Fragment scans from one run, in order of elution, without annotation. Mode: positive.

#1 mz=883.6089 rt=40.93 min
m/z | 249.0545 | 529.3666 | 585.4477 | 603.3465 | 231.1074 | 530.3941 | 586.3928 | 449.5292 | 435.3839 | 571.6025 | 357.3613 | 217.1224 | 604.3456
int | 999 | 870 | 549 | 307 | 201 | 117 | 98 | 95 | 86 | 79 | 75 | 68 | 52

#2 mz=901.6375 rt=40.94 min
m/z | 883.6050 | 869.6583 | 249.0931 | 881.6782 | 867.6712 | 884.6367
int | 999 | 418 | 200 | 83 | 44 | 44

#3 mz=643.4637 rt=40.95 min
m/z | 271.0699 | 457.4677 | 625.5140 | 531.5984 | 611.2930 | 363.1782 | 475.4657 | 289.0704 | 209.1848 | 177.1366 | 549.4078
int | 999 | 915 | 385 | 350 | 283 | 190 | 157 | 149 | 142 | 45 | 42

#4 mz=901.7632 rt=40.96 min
m/z | 883.6596 | 869.6450 | 884.6600 | 249.0532 | 870.7650
int | 999 | 451 | 428 | 252 | 192

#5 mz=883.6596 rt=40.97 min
m/z | 249.0434 | 529.3889 | 585.3414 | 603.4785 | 231.0551 | 530.4364 | 586.4333 | 449.4495 | 357.4209 | 217.0020
int | 999 | 623 | 455 | 237 | 217 | 122 | 119 | 80 | 72 | 55

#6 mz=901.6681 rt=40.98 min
m/z | 883.7696 | 869.7465 | 883.1480 | 249.0577 | 881.7165 | 867.7228 | 884.7142 | 733.7660 | 869.0718 | 870.6382
int | 999 | 596 | 293 | 288 | 191 | 100 | 68 | 65 | 54 | 40

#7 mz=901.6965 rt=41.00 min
m/z | 883.6088 | 869.7288 | 884.6238 | 249.0546 | 870.7896
int | 999 | 432 | 358 | 213 | 173

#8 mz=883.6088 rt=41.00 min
m/z | 249.1181 | 529.3427 | 585.4636 | 603.4010 | 231.1447 | 586.5619 | 530.4291 | 571.4915 | 449.5214 | 653.7148 | 357.3973 | 604.5176 | 338.4195 | 435.4222
int | 999 | 663 | 531 | 225 | 149 | 103 | 78 | 75 | 62 | 56 | 54 | 54 | 45 | 43

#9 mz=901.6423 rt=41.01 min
m/z | 883.6492 | 869.6912 | 249.1513 | 883.0405 | 733.7990 | 884.6591
int | 999 | 496 | 163 | 145 | 53 | 52

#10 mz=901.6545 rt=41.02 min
m/z | 883.6797 | 869.8162 | 249.1371 | 881.6902 | 882.9434 | 869.0894 | 867.7170 | 884.7784
int | 999 | 364 | 212 | 178 | 147 | 123 | 102 | 73

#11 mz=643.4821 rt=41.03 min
m/z | 271.1116 | 457.4540 | 611.4575 | 625.4959 | 363.0691 | 209.1529 | 531.4413 | 289.1205 | 475.3035
int | 999 | 787 | 467 | 377 | 372 | 227 | 212 | 194 | 137

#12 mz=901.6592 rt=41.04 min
m/z | 883.6285 | 869.7241 | 884.6220 | 249.0311 | 870.6699 | 882.9846 | 881.7318
int | 999 | 501 | 415 | 251 | 197 | 109 | 48

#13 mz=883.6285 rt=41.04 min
m/z | 249.0048 | 529.4477 | 585.4256 | 603.3513 | 449.3343 | 231.1221 | 586.5059 | 530.5475 | 217.0806 | 604.4140 | 571.3057 | 653.4630 | 319.2661 | 435.5346
int | 999 | 862 | 556 | 204 | 196 | 143 | 135 | 135 | 104 | 61 | 58 | 58 | 56 | 53

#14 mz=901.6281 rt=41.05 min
m/z | 883.6296 | 869.7189 | 248.9933 | 884.7266
int | 999 | 458 | 202 | 59

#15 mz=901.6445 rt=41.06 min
m/z | 883.7127 | 881.7405 | 869.7825 | 249.0751 | 882.9595 | 884.7991 | 867.7644 | 870.8112 | 868.7170 | 734.7244
int | 999 | 446 | 400 | 285 | 271 | 264 | 172 | 118 | 61 | 49

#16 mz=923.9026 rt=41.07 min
m/z | 643.4541 | 271.0874 | 891.7666 | 755.8159 | 675.8151 | 921.7966 | 905.8505 | 892.7935 | 811.7628 | 644.4675 | 756.8200 | 457.4357 | 906.7468 | 676.7982 | 812.6906 | 289.0847 | 893.7736 | 645.5389 | 757.9637 | 907.7017 | 905.1085
int | 999 | 818 | 641 | 570 | 361 | 345 | 325 | 317 | 305 | 258 | 234 | 173 | 161 | 144 | 120 | 87 | 67 | 60 | 55 | 45 | 42

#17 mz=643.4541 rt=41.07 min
m/z | 271.1233 | 457.4943 | 611.5595 | 625.5130 | 531.3837 | 289.1627 | 612.4804 | 363.0096 | 475.4621 | 476.5484 | 458.5370 | 489.4895 | 208.9739 | 532.6718 | 626.4488 | 273.1595
int | 999 | 456 | 391 | 331 | 255 | 200 | 198 | 112 | 108 | 102 | 85 | 84 | 78 | 65 | 59 | 48

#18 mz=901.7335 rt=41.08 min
m/z | 883.6909 | 869.6739 | 884.6961 | 249.0217 | 870.7937 | 881.7161
int | 999 | 382 | 370 | 229 | 157 | 51

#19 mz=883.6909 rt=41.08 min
m/z | 249.1374 | 529.3029 | 585.4041 | 337.3359 | 603.4943 | 586.5034 | 231.0350 | 530.3595 | 449.4694 | 435.4717 | 357.4168 | 217.1270 | 653.6066 | 319.3742 | 571.4676
int | 999 | 744 | 661 | 373 | 230 | 205 | 197 | 143 | 109 | 68 | 62 | 57 | 52 | 50 | 45

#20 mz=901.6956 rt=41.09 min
m/z | 883.5865 | 881.6789 | 869.6812 | 249.2078 | 884.6710 | 867.7314 | 882.8815 | 868.7874 | 870.7690 | 733.4672 | 603.4370
int | 999 | 658 | 401 | 399 | 312 | 286 | 280 | 140 | 95 | 77 | 41

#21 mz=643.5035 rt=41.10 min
m/z | 270.9807 | 363.1027 | 457.4691 | 625.4653 | 208.9738 | 531.4991 | 611.3168 | 475.4630 | 289.1846 | 641.6159 | 549.7512 | 395.4645 | 177.1252 | 458.3602 | 626.4656
int | 999 | 738 | 657 | 314 | 291 | 208 | 190 | 150 | 91 | 90 | 73 | 51 | 50 | 49 | 46

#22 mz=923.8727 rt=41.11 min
m/z | 643.5056 | 271.0200 | 891.7944 | 755.7751 | 644.5002 | 921.8171 | 675.7050 | 811.7231 | 905.7095 | 756.8293 | 892.7668 | 812.8376 | 457.3682 | 676.7947 | 906.7589 | 289.1144 | 645.5106 | 893.8376 | 889.8637 | 625.4816
int | 999 | 635 | 488 | 463 | 330 | 320 | 270 | 257 | 228 | 205 | 193 | 139 | 131 | 130 | 130 | 91 | 71 | 58 | 51 | 44

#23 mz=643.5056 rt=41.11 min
m/z | 271.1104 | 611.5277 | 457.4685 | 625.5502 | 531.3453 | 475.4118 | 289.1866 | 458.4884 | 626.6961 | 363.0167 | 612.4957 | 363.9865 | 476.5385 | 209.2544 | 532.3502 | 272.0670 | 569.0367
int | 999 | 718 | 583 | 456 | 212 | 200 | 191 | 148 | 131 | 122 | 120 | 96 | 84 | 60 | 55 | 47 | 44

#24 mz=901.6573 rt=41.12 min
m/z | 883.5357 | 869.7463 | 884.7451 | 249.0712 | 870.6672 | 881.6375 | 869.0938
int | 999 | 402 | 377 | 205 | 154 | 56 | 52

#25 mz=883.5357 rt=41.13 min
m/z | 248.9779 | 529.3399 | 585.3826 | 337.3787 | 603.5066 | 231.0851 | 586.5184 | 357.3458 | 217.0315 | 571.4658 | 530.4703 | 449.5392 | 435.3324
int | 999 | 766 | 552 | 329 | 291 | 153 | 116 | 78 | 76 | 66 | 63 | 60 | 43

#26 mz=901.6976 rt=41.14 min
m/z | 883.6893 | 869.6932 | 881.7107 | 249.0932 | 867.5833 | 884.7776 | 882.6464 | 868.7063 | 870.7206 | 231.1058
int | 999 | 383 | 335 | 252 | 176 | 128 | 125 | 90 | 62 | 51

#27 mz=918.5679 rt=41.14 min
m/z | 643.4057 | 644.3961 | 641.4922 | 363.2128
int | 999 | 132 | 105 | 52

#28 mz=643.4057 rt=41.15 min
m/z | 363.1011 | 271.0335 | 643.4041 | 611.4293 | 457.4488 | 625.4225 | 531.4602 | 475.5503 | 209.0573 | 288.9965 | 612.3196 | 489.5538 | 458.2979 | 641.4055 | 395.1495 | 626.4027
int | 999 | 890 | 581 | 544 | 532 | 300 | 226 | 164 | 154 | 131 | 82 | 80 | 78 | 69 | 51 | 40

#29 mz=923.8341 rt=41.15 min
m/z | 643.4387 | 270.9821 | 891.8035 | 755.7689 | 644.4879 | 921.6782 | 675.7399 | 905.9055 | 811.7979 | 892.8442 | 756.8030 | 457.4382 | 676.7906 | 812.7788 | 906.8224 | 645.5560 | 289.0877 | 889.7322
int | 999 | 459 | 383 | 339 | 329 | 285 | 206 | 200 | 174 | 137 | 131 | 99 | 92 | 81 | 79 | 70 | 68 | 41

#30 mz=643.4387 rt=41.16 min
m/z | 271.0798 | 457.4394 | 611.4786 | 625.4090 | 531.4835 | 289.1456 | 475.5027 | 363.2300 | 209.2383 | 458.2844 | 364.3140 | 626.5082 | 612.3815 | 532.4552
int | 999 | 512 | 356 | 277 | 181 | 178 | 153 | 151 | 150 | 144 | 81 | 59 | 51 | 48

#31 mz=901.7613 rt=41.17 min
m/z | 883.5588 | 884.6326 | 869.7869 | 249.1007 | 870.7639 | 881.7337 | 869.1680
int | 999 | 416 | 378 | 223 | 161 | 77 | 73

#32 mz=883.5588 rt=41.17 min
m/z | 249.0424 | 529.4415 | 585.4683 | 603.4421 | 586.5916 | 231.0454 | 319.3715 | 530.4996 | 357.2410 | 604.5727 | 216.9889 | 449.4468 | 571.4259
int | 999 | 683 | 520 | 317 | 279 | 220 | 155 | 126 | 86 | 85 | 71 | 61 | 44

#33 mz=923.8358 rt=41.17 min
m/z | 643.4582 | 271.0774 | 755.6895 | 891.6904 | 644.4878 | 921.7385 | 675.7973 | 905.7530 | 811.8589 | 756.7286 | 892.7791 | 676.9184 | 457.4811 | 906.8378 | 812.8393 | 289.1833 | 645.4612 | 891.0594
int | 999 | 449 | 326 | 313 | 311 | 267 | 209 | 173 | 165 | 136 | 134 | 86 | 85 | 77 | 71 | 68 | 59 | 43

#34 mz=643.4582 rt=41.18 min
m/z | 270.9929 | 611.3496 | 643.4532 | 457.4146 | 625.4249 | 209.1456 | 363.2175 | 475.4201 | 289.1721 | 612.3606 | 531.5551 | 458.4297 | 626.5778 | 395.4837 | 489.5457 | 476.2912 | 532.5495 | 364.1620
int | 999 | 596 | 519 | 478 | 412 | 224 | 219 | 211 | 180 | 177 | 164 | 108 | 92 | 81 | 74 | 61 | 46 | 44

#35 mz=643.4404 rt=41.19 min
m/z | 363.0681 | 271.0836 | 457.4815 | 611.4011 | 625.4670 | 289.0797 | 475.5121 | 531.3518 | 209.0876 | 641.3971 | 395.4033
int | 999 | 966 | 578 | 371 | 299 | 202 | 183 | 182 | 181 | 83 | 63

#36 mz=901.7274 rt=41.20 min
m/z | 883.7726 | 883.1433 | 881.7065 | 869.6866 | 249.1110 | 867.6616 | 884.7377 | 868.8967 | 870.8436 | 733.7823
int | 999 | 655 | 604 | 480 | 450 | 350 | 273 | 191 | 101 | 68

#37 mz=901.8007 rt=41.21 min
m/z | 883.6024 | 869.6314 | 884.6409 | 249.0383 | 870.6906 | 881.6871
int | 999 | 454 | 383 | 237 | 183 | 88

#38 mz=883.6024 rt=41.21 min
m/z | 249.0750 | 529.2835 | 585.4321 | 603.4764 | 231.0557 | 530.4405 | 586.5456 | 217.0609 | 604.4269 | 435.5291 | 449.4816 | 319.3132
int | 999 | 636 | 606 | 264 | 134 | 132 | 122 | 88 | 73 | 65 | 61 | 47

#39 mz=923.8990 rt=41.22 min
m/z | 643.4756 | 271.0767 | 644.5189 | 891.6895 | 921.7968 | 755.8240 | 675.7283 | 905.7429 | 811.7717 | 892.6868 | 756.8093 | 812.8752 | 906.7822 | 676.7833 | 645.5870 | 457.4843 | 642.8281 | 289.0898 | 757.7864
int | 999 | 407 | 353 | 295 | 257 | 250 | 191 | 163 | 141 | 132 | 131 | 83 | 78 | 70 | 70 | 61 | 49 | 47 | 40

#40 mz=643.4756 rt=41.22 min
m/z | 271.0564 | 457.5143 | 611.4648 | 625.5227 | 531.4064 | 458.3563 | 612.3876 | 475.5186 | 363.1153 | 289.1331 | 209.1126 | 626.5276 | 272.0943 | 395.4755 | 364.3734 | 532.6349 | 257.0639 | 177.1227
int | 999 | 440 | 440 | 280 | 256 | 216 | 191 | 190 | 163 | 157 | 135 | 92 | 91 | 67 | 57 | 50 | 45 | 42

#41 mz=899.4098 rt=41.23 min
m/z | 881.7071 | 867.7200 | 249.0936 | 879.6089 | 603.4462 | 865.6066 | 882.6180
int | 999 | 466 | 210 | 104 | 59 | 48 | 40

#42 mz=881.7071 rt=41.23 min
m/z | 249.1336 | 585.5303 | 603.3946 | 231.1118 | 529.5063 | 449.3494 | 583.4041 | 435.2956 | 571.3702 | 217.1969 | 305.0994 | 601.4503 | 586.5690 | 491.5781
int | 999 | 889 | 688 | 219 | 157 | 123 | 120 | 110 | 98 | 62 | 54 | 49 | 49 | 47

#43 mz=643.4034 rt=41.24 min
m/z | 363.1624 | 271.1030 | 457.3964 | 611.4884 | 625.4997 | 531.5223 | 475.3923 | 208.9963 | 288.9636
int | 999 | 615 | 508 | 343 | 280 | 185 | 162 | 122 | 107

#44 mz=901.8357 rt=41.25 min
m/z | 883.6353 | 869.7422 | 884.6335 | 249.0751 | 870.7419 | 881.6833 | 867.6495
int | 999 | 416 | 398 | 223 | 163 | 92 | 40

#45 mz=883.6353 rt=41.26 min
m/z | 249.0124 | 529.2856 | 585.4733 | 603.3687 | 231.1113 | 586.5071 | 530.2753 | 357.3942 | 604.4223 | 449.5272 | 571.4305 | 216.9334 | 435.3561 | 583.3536
int | 999 | 577 | 556 | 254 | 183 | 100 | 93 | 92 | 85 | 66 | 62 | 49 | 48 | 41

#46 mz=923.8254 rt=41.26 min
m/z | 643.4213 | 644.4130 | 271.0046 | 921.7108 | 755.6439 | 891.7280 | 675.8416 | 905.7537 | 811.7438 | 756.7398 | 892.7608 | 906.8640 | 645.5181 | 812.7726 | 676.8098 | 457.3955
int | 999 | 317 | 310 | 249 | 224 | 216 | 137 | 137 | 103 | 102 | 97 | 75 | 71 | 52 | 50 | 49

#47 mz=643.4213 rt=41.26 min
m/z | 270.9679 | 457.4200 | 643.4242 | 611.4688 | 363.2234 | 625.4214 | 289.0099 | 531.5069 | 475.4684 | 209.1440 | 458.3971 | 612.4942 | 626.3672 | 395.4279 | 364.1654 | 489.5455 | 549.4616 | 532.6222
int | 999 | 580 | 510 | 435 | 413 | 324 | 219 | 211 | 178 | 158 | 139 | 128 | 97 | 77 | 69 | 50 | 46 | 41

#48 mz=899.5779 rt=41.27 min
m/z | 881.5827 | 867.6480 | 249.1476 | 882.6990 | 879.7258 | 868.6743 | 603.3907 | 621.5250
int | 999 | 489 | 232 | 168 | 88 | 76 | 51 | 50

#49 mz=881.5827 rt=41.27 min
m/z | 249.0341 | 585.4557 | 603.4467 | 529.2849 | 231.1330 | 449.3964 | 583.4869 | 571.3943 | 586.5139 | 435.3928 | 601.3459 | 604.5757 | 305.1415
int | 999 | 727 | 700 | 160 | 159 | 154 | 118 | 114 | 105 | 75 | 72 | 63 | 45

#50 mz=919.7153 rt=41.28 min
m/z | 643.4391 | 644.4692 | 641.3974 | 363.2242
int | 999 | 211 | 159 | 75

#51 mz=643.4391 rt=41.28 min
m/z | 363.2407 | 271.0679 | 457.4561 | 611.3928 | 625.4745 | 209.1838 | 531.3875 | 289.0095 | 458.5106 | 475.5271 | 364.1033 | 612.4432 | 641.5264
int | 999 | 568 | 332 | 223 | 200 | 117 | 109 | 80 | 69 | 67 | 48 | 45 | 42

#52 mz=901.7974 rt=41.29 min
m/z | 883.6125 | 869.6054 | 884.6341 | 249.0312 | 870.7405 | 881.6531 | 867.6028
int | 999 | 447 | 420 | 211 | 179 | 84 | 41

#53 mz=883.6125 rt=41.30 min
m/z | 249.0455 | 529.3387 | 585.4771 | 603.5090 | 337.3860 | 586.5032 | 231.1498 | 530.3494 | 357.4157 | 217.0274 | 449.4519 | 604.5922 | 571.4893 | 319.3654 | 435.4291 | 250.1130
int | 999 | 667 | 662 | 386 | 252 | 169 | 154 | 140 | 104 | 92 | 78 | 71 | 61 | 54 | 52 | 52

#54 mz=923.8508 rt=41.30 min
m/z | 643.5181 | 644.4354 | 271.0110 | 891.6725 | 921.8308 | 755.7322 | 905.7996 | 675.7800 | 892.8459 | 811.8204 | 756.7049 | 645.4633 | 457.4378 | 906.7850 | 676.8024 | 642.5916 | 812.7852
int | 999 | 363 | 284 | 224 | 220 | 167 | 126 | 121 | 102 | 98 | 88 | 72 | 58 | 52 | 50 | 45 | 41

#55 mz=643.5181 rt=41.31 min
m/z | 271.1292 | 457.4248 | 363.0658 | 625.4246 | 611.5057 | 531.3661 | 364.0788 | 475.4776 | 458.3684 | 289.0128 | 626.4471 | 209.1492 | 612.4055 | 532.5565 | 549.5313 | 272.0745
int | 999 | 636 | 437 | 404 | 393 | 281 | 184 | 171 | 144 | 132 | 125 | 120 | 111 | 47 | 43 | 42

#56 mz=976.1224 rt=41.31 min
m/z | 955.8714 | 901.6663 | 941.9323 | 957.0734 | 945.7435 | 696.5459 | 955.2600 | 341.2344 | 249.1055 | 900.3818 | 943.6601 | 959.7239 | 941.2642 | 974.5967 | 683.2525 | 363.1750 | 939.6846 | 697.4821 | 703.5931 | 622.2664 | 902.8242 | 903.8987
int | 999 | 482 | 435 | 270 | 196 | 175 | 136 | 130 | 126 | 98 | 86 | 85 | 79 | 70 | 66 | 61 | 59 | 58 | 57 | 55 | 50 | 41

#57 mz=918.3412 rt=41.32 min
m/z | 643.4697 | 644.4092 | 641.4703 | 363.1266
int | 999 | 132 | 122 | 61

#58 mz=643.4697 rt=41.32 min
m/z | 363.0614 | 271.0313 | 457.4423 | 611.4553 | 625.5048 | 531.3779 | 209.1133 | 475.4064 | 289.1646 | 641.4686 | 626.4560 | 612.4401 | 489.4558
int | 999 | 779 | 451 | 306 | 246 | 184 | 145 | 122 | 82 | 62 | 52 | 44 | 43

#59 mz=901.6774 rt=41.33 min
m/z | 883.5865 | 869.7373 | 884.7709 | 248.9927 | 870.7480 | 881.6523 | 869.0057 | 867.7192
int | 999 | 395 | 341 | 220 | 176 | 91 | 59 | 45

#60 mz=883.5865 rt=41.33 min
m/z | 249.0539 | 529.4057 | 585.4540 | 603.2824 | 231.1011 | 530.4708 | 586.5285 | 449.3899 | 604.3779 | 216.9335 | 435.4617 | 335.3838 | 571.3300 | 653.6131 | 250.0182
int | 999 | 745 | 678 | 383 | 197 | 160 | 115 | 111 | 107 | 80 | 78 | 65 | 51 | 44 | 42

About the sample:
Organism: Halococcoides cellulosivorans
Acquired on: LTQ XL
Setting: hypersaline lake isolate
Material: archaeal biomass lipid extract
Project: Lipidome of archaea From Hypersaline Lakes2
